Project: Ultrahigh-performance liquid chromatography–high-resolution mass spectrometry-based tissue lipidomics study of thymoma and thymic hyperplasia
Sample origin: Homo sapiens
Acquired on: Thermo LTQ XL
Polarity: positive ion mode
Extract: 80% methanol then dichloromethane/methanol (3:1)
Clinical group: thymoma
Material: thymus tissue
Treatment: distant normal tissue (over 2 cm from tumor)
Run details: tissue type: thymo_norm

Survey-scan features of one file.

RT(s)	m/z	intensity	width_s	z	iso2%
758	138.054	9.3e3	79	-	-
761	772.582	2.8e4	20	-	-
763	274.273	3.0e4	137	-	-
763	746.594	9.2e3	12	1	-
764	592.574	7.8e3	24	1	-
765	768.547	9.5e3	20	1	-
765	796.581	8.6e3	17	-	-
765	196.802	6.0e3	19	-	-
766	749.575	7.9e3	21	-	-
766	175.163	5.7e3	103	-	-
767	598.575	7.4e4	17	1	-
767	643.632	3.6e4	18	1	7
768	637.632	1.1e4	31	1	-
768	714.600	7.3e3	16	1	-
769	756.631	7.5e3	18	1	-
771	151.061	5.9e3	14	-	-
774	104.106	2.1e4	128	-	-
774	504.511	1.7e4	19	-	-
775	145.169	8.1e4	14	-	-
775	662.569	1.7e4	18	1	-
775	825.652	1.0e4	20	-	-
776	115.122	4.3e4	73	1	-
776	111.091	4.0e4	79	-	-
776	690.600	2.9e4	17	1	-
776	808.662	2.5e4	19	-	-
776	581.595	1.5e4	23	1	-
776	787.665	8.4e3	23	1	-
776	196.798	6.4e3	6	-	-
777	240.268	6.1e3	22	-	-
777	205.085	5.7e3	49	-	-
779	132.101	8.2e4	9	-	-
779	250.955	4.5e4	135	-	-
779	117.138	3.2e4	133	-	-
780	824.649	2.3e4	19	-	-
780	103.122	1.8e4	130	-	-
780	809.665	1.5e4	17	1	-
780	716.615	1.2e4	19	-	-
780	196.800	5.8e3	11	-	-
781	141.113	1.4e4	78	-	-
781	900.679	5.8e3	19	-	-
783	114.091	7.9e3	79	-	-
784	116.106	1.3e4	127	-	-
785	125.107	2.4e4	127	-	-
785	761.649	1.0e4	18	1	-
785	688.584	6.8e3	22	1	-
785	294.981	5.9e3	112	-	-
785	240.180	5.6e3	115	-	-
786	113.107	5.5e4	74	-	-
786	143.154	1.3e4	71	-	-
788	866.659	1.6e4	24	1	21
788	196.797	5.7e3	7	-	-
789	607.611	1.2e4	32	-	-
790	145.169	8.1e4	33	-	-
790	845.606	6.1e3	21	1	-
794	844.602	1.1e4	28	-	-
794	172.133	6.3e3	75	-	-
795	813.681	5.0e4	19	1	9
798	780.586	1.1e4	20	-	-
799	831.691	1.4e4	22	-	-
799	674.605	8.2e3	22	-	-
801	759.187	1.6e4	16	1	-
801	781.589	6.3e3	17	-	-
802	814.280	2.4e4	18	1	39
802	832.694	7.4e3	17	-	-
803	809.228	1.1e4	18	-	-
803	810.229	9.0e3	16	1	30
803	759.270	8.3e3	16	-	-
804	764.211	1.6e4	16	1	-
805	758.181	1.4e4	15	1	83
805	758.283	9.2e3	6	1	70
805	758.152	8.7e3	20	1	70
805	196.800	8.3e3	21	-	-
805	189.558	5.8e3	21	-	-
805	646.574	5.7e3	19	-	-
807	758.255	2.5e4	18	-	-
807	773.648	2.0e4	26	-	-
807	758.292	9.9e3	16	1	56
807	758.316	5.6e3	12	1	46
808	758.245	2.5e4	22	1	61
808	758.191	2.3e4	18	1	73
808	759.249	1.9e4	17	1	40
809	791.245	7.1e3	20	1	-
809	802.627	6.9e3	40	-	-
809	759.167	6.7e3	17	-	-
809	817.279	6.2e3	16	-	-
809	760.169	6.2e3	19	1	-
811	384.934	8.3e3	129	-	-
812	774.651	7.7e3	17	-	-
816	758.169	6.9e3	6	-	-
817	825.679	6.9e3	22	1	-
817	196.796	6.8e3	10	-	-
826	614.570	7.3e4	14	1	4
827	110.059	1.4e4	146	-	-
827	196.799	6.4e3	11	-	-
828	145.169	7.0e4	35	-	-
829	586.538	3.2e4	13	1	7
829	829.675	1.1e4	21	1	-
832	782.602	2.4e4	11	1	-
832	818.586	1.0e4	57	-	-
833	774.635	5.9e4	20	-	-
833	667.524	7.9e3	14	1	-
835	824.650	6.1e4	12	1	6
835	530.345	2.0e4	129	-	-
835	688.584	1.7e4	12	1	-
835	716.615	1.2e4	14	1	-
835	665.489	7.6e3	10	1	-
836	617.508	1.2e4	11	-	-
837	775.637	2.3e4	24	-	-
838	115.122	3.9e4	17	-	-
838	800.650	2.6e4	17	1	-
838	302.304	1.2e4	133	-	-
839	902.695	8.4e3	18	1	-
839	792.667	6.3e3	26	-	-
840	358.367	3.0e4	51	-	-
841	643.523	7.8e3	10	1	-
841	531.348	6.7e3	28	-	-
843	796.662	7.2e3	7	1	-
844	552.569	2.9e4	9	1	6
844	330.336	2.5e4	135	-	-
844	1134.784	1.3e4	10	1	33
845	730.571	1.1e4	11	1	-
845	385.349	7.8e3	33	-	-
845	597.626	6.1e3	7	1	-
846	324.216	3.5e4	124	-	-
846	828.688	8.6e3	9	1	-
846	798.597	6.9e3	10	1	-
847	195.122	1.7e4	46	-	-
847	460.267	1.0e4	130	-	-
849	623.643	4.4e4	7	1	7
849	572.485	9.2e3	25	1	-
849	488.392	6.7e3	52	-	-
849	824.612	5.9e3	9	1	-
850	123.055	4.5e4	333	-	-
850	708.509	4.0e4	17	1	-
850	692.616	2.0e4	7	1	-
850	430.407	1.7e4	33	-	-
850	827.667	1.3e4	13	-	-
850	1108.769	7.8e3	6	1	-
851	516.423	2.3e4	23	1	-
851	656.579	8.6e3	28	-	-
852	664.585	2.5e4	8	-	-
853	630.616	6.6e4	6	1	7
853	675.674	2.5e4	6	1	-
853	716.637	2.2e4	6	1	-
853	640.575	9.9e3	6	-	-
853	595.610	6.8e3	5	1	-
855	852.680	2.5e4	13	1	13
855	813.565	1.6e4	5	1	-
855	688.605	1.3e4	10	1	-
855	814.792	1.2e4	10	1	-
855	951.631	1.0e4	14	1	-
855	813.404	8.7e3	6	2	-
855	760.582	8.1e3	32	-	-
856	196.801	1.3e4	11	-	-
856	814.815	8.5e3	9	-	-
856	1017.623	8.3e3	13	1	-
856	813.924	7.3e3	10	1	64
856	198.690	7.2e3	16	-	-
856	814.897	5.9e3	8	-	-
857	814.614	2.2e4	10	1	-
857	813.479	1.1e4	8	3	-
857	203.549	1.0e4	7	-	-
857	814.832	9.5e3	7	-	-
857	813.307	7.3e3	4	-	-
857	813.355	6.8e3	9	2	-
857	813.384	6.7e3	8	2	-
857	814.023	6.6e3	9	2	-
857	813.337	5.9e3	5	2	-
857	813.128	5.7e3	5	3	-
858	835.662	8.0e4	10	1	10
858	817.646	5.3e4	12	-	-
858	972.730	4.3e4	8	1	16
858	825.658	3.2e4	9	2	-
858	203.423	2.0e4	11	2	-
858	814.858	9.7e3	5	-	-
858	814.842	9.2e3	7	-	-
858	203.674	8.9e3	11	-	-
858	813.444	8.6e3	9	3	-
858	855.648	8.5e3	4	-	-
858	813.426	8.4e3	8	2	-
858	851.635	8.1e3	10	1	-
858	817.708	7.6e3	8	-	-
858	198.687	7.3e3	20	-	-
858	813.391	6.6e3	6	2	-
858	812.689	6.1e3	5	-	-
858	816.382	5.9e3	8	1	-
858	813.363	5.7e3	7	2	-
858	814.873	5.6e3	8	-	-
859	892.674	3.5e4	8	1	-
859	813.567	2.0e4	5	1	-
859	813.796	1.9e4	8	1	25
859	813.541	1.7e4	7	1	-
859	814.797	1.2e4	8	1	-
859	815.652	1.1e4	10	-	-
859	814.567	9.8e3	6	-	-
859	813.497	9.2e3	9	3	-
859	814.884	7.4e3	7	-	-
859	813.954	7.0e3	8	1	-
860	842.659	7.6e4	9	1	14
860	813.726	7.0e4	9	1	20
860	813.579	1.8e4	10	1	-
860	813.409	7.0e3	7	2	-
860	813.453	6.9e3	9	3	-
861	814.739	1.4e4	13	1	-
861	818.648	1.3e4	13	1	-
861	826.675	1.2e4	9	-	-
861	198.694	6.9e3	13	-	-
861	787.592	6.5e3	9	1	-
862	478.496	1.3e4	9	1	-
862	827.676	1.0e4	6	-	-
862	812.653	8.5e3	7	-	-
862	810.651	6.5e3	8	-	-
863	857.628	2.5e4	9	1	13
863	946.713	1.4e4	8	1	-
863	788.701	1.1e4	11	-	-
863	813.768	1.0e4	3	-	-
863	688.584	6.3e3	6	-	-
864	639.637	1.8e4	7	1	-
864	196.798	1.3e4	22	-	-
864	668.592	1.1e4	7	1	-
864	918.691	7.3e3	9	1	-
864	628.599	2.5e4	7	1	-
864	809.648	1.3e4	9	-	-
864	866.660	6.5e3	6	-	-
864	813.152	5.8e3	12	-	-
866	620.596	6.9e4	7	1	5
866	868.675	2.5e4	11	1	15
866	665.652	1.7e4	7	1	-
866	652.621	1.4e4	8	1	-
866	878.695	1.2e4	13	-	-
866	649.630	1.0e4	7	-	-
866	682.595	1.0e4	14	-	-
866	771.633	8.3e3	7	-	-
866	654.564	7.5e3	16	-	-
866	750.636	6.5e3	10	-	-
867	521.538	3.9e4	10	1	-
867	648.628	1.2e4	12	-	-
867	724.620	1.2e4	10	1	39
867	940.733	8.9e3	8	1	-
867	494.563	8.0e3	19	-	-
867	629.598	6.2e3	4	-	-
867	658.621	6.1e3	27	-	-
867	912.704	5.7e3	7	1	-
867	826.663	5.6e3	4	-	-
868	240.268	6.3e4	13	1	-
869	266.284	2.0e4	12	1	-
869	223.148	9.4e3	53	-	-
869	813.723	7.5e3	6	-	-
871	530.527	6.4e4	12	1	-
871	635.642	4.3e4	13	1	6
871	544.455	2.1e4	18	1	-
872	698.252	3.9e4	11	1	24
872	547.553	1.1e4	11	1	-
872	780.668	7.8e3	16	-	-
872	850.627	7.3e3	6	1	-
873	800.613	3.4e4	7	1	14
873	648.590	8.4e3	7	1	-
873	806.683	6.6e3	11	1	-
873	672.625	5.7e3	9	-	-
873	470.418	5.6e3	18	-	-
874	855.736	4.4e4	6	1	14
874	680.580	2.5e4	7	1	-
874	902.696	2.4e4	7	1	-
874	792.667	2.2e4	8	1	-
874	832.659	2.1e4	6	1	-
874	894.691	1.5e4	10	1	20
874	676.621	6.0e3	7	1	-
875	429.404	7.7e4	38	-	-
875	726.637	5.3e4	7	1	8
875	708.611	4.9e4	6	1	9
875	774.598	3.8e4	7	1	10
875	660.637	2.3e4	32	1	-
875	572.486	1.5e4	26	-	-
875	777.777	8.8e3	8	1	-
875	824.612	7.3e3	7	1	-
875	632.606	7.0e3	17	-	-
876	734.625	1.4e4	6	1	-
876	698.604	1.2e4	7	1	-
876	267.982	1.0e4	44	-	-
876	768.669	9.9e3	7	1	-
876	506.527	8.4e3	5	1	-
876	643.632	8.1e3	56	-	-
876	706.595	7.0e3	6	1	-
876	665.663	5.8e3	6	1	-
877	522.594	2.2e4	24	1	-
877	829.720	9.5e3	4	1	-
877	876.680	9.0e3	10	-	-
877	673.537	7.0e3	30	-	-
877	836.692	6.4e3	8	1	-
877	806.646	6.3e3	8	-	-
878	766.652	1.9e4	14	1	-
878	638.652	8.1e3	7	-	-
878	740.636	6.7e3	20	-	-
878	593.595	5.7e3	7	-	-
879	690.601	4.9e4	6	1	6
879	718.632	2.9e4	6	1	11
880	532.543	4.3e4	14	1	6
880	794.684	2.9e4	13	1	-
880	549.569	6.3e3	13	1	-
881	268.299	9.9e3	13	-	-
881	832.329	9.0e3	6	-	-
882	789.683	5.6e4	7	1	11
882	833.343	7.9e3	5	1	-
882	833.369	5.8e3	5	-	-
883	827.699	5.2e4	10	1	7
883	884.248	3.7e4	6	1	25
883	883.247	3.6e4	7	-	-
883	634.611	3.5e4	8	1	-
883	888.299	1.7e4	6	1	57
883	196.797	1.3e4	9	-	-
883	835.269	1.2e4	7	1	-
883	208.063	1.1e4	6	-	-
883	873.262	1.0e4	6	-	-
883	874.261	9.5e3	6	1	58
883	198.691	9.1e3	8	-	-
883	833.329	8.6e3	6	-	-
883	208.313	8.2e3	6	2	-
883	859.246	8.1e3	5	-	-
883	208.562	6.3e3	7	-	-
883	794.758	5.8e3	20	-	-
884	872.632	1.1e4	13	-	-
885	679.668	9.2e3	9	1	-
885	710.515	7.1e3	36	-	-
886	820.699	1.3e4	16	1	-
886	608.595	9.4e3	7	1	-
886	139.122	9.0e3	10	-	-
886	871.643	8.5e3	8	-	-
886	630.615	6.2e3	5	-	-
886	823.663	5.9e3	7	-	-
887	846.617	3.4e4	12	1	18
888	550.626	1.4e4	32	1	-
888	430.406	1.2e4	73	-	-
888	196.794	1.1e4	7	-	-
888	664.620	1.1e4	7	1	-
888	600.517	7.4e3	18	1	-
889	828.681	4.6e4	9	1	16
889	904.711	2.9e4	9	1	14
889	598.574	2.4e4	42	1	-
889	776.650	1.4e4	8	1	29
889	948.783	5.7e3	17	1	-
890	619.524	3.0e4	7	1	-
890	667.506	1.6e4	8	1	-
890	834.632	9.8e3	6	1	-
890	460.267	7.6e3	68	-	-
890	635.498	6.3e3	8	1	-
890	650.642	5.7e3	6	-	-
891	709.512	3.0e4	36	-	-
891	656.580	2.4e4	23	-	-
891	579.533	1.1e4	7	1	-
892	680.478	4.2e4	18	1	-
892	666.600	2.9e4	9	1	-
892	628.548	1.0e4	28	1	-
892	384.934	6.4e3	38	-	-
892	831.691	5.8e3	10	-	-
893	854.696	2.7e4	9	1	19
893	694.631	1.3e4	9	1	-
894	568.563	1.0e4	55	-	-
894	724.621	8.5e3	11	-	-
894	645.540	8.1e3	8	1	-
894	824.693	6.5e3	9	1	-
895	708.509	7.6e4	35	-	-
895	123.055	4.5e4	118	-	-
895	1136.799	1.9e4	6	1	29
895	238.094	1.3e4	81	-	-
895	657.583	8.9e3	24	-	-
895	736.539	6.4e3	32	-	-
896	580.600	3.0e4	5	1	-
896	705.720	8.6e3	6	1	-
896	1153.824	6.3e3	4	1	-
897	956.787	8.6e3	22	1	-
898	798.679	4.4e4	7	1	12
898	658.646	1.3e4	6	1	-
898	265.007	7.8e3	34	-	-
898	933.792	6.9e3	12	-	-
898	703.705	6.0e3	6	-	-
899	844.675	2.5e4	9	1	15
899	744.668	1.2e4	7	1	-
899	716.636	1.1e4	8	1	-
900	870.690	2.3e4	8	1	-
900	758.641	1.0e4	16	1	-
900	920.705	9.7e3	11	1	-
901	880.711	1.3e4	8	1	-
901	800.302	7.0e3	10	1	-
901	649.595	6.3e3	5	-	-
901	928.755	5.6e3	20	1	-
902	630.616	8.1e4	6	1	8
902	670.608	4.1e4	6	1	9
902	721.715	1.4e4	6	1	-
902	196.796	1.2e4	10	-	-
902	718.592	9.8e3	7	-	-
902	803.698	6.5e3	9	-	-
902	894.691	6.3e3	8	1	-
903	273.493	8.9e3	35	-	-
903	816.655	8.0e3	6	-	-
904	974.745	3.8e4	6	1	15
904	198.690	8.9e3	8	-	-
904	730.611	5.6e3	13	1	-
905	885.660	4.9e4	7	1	12
905	837.678	3.5e4	6	1	9
905	719.699	8.6e3	8	1	-
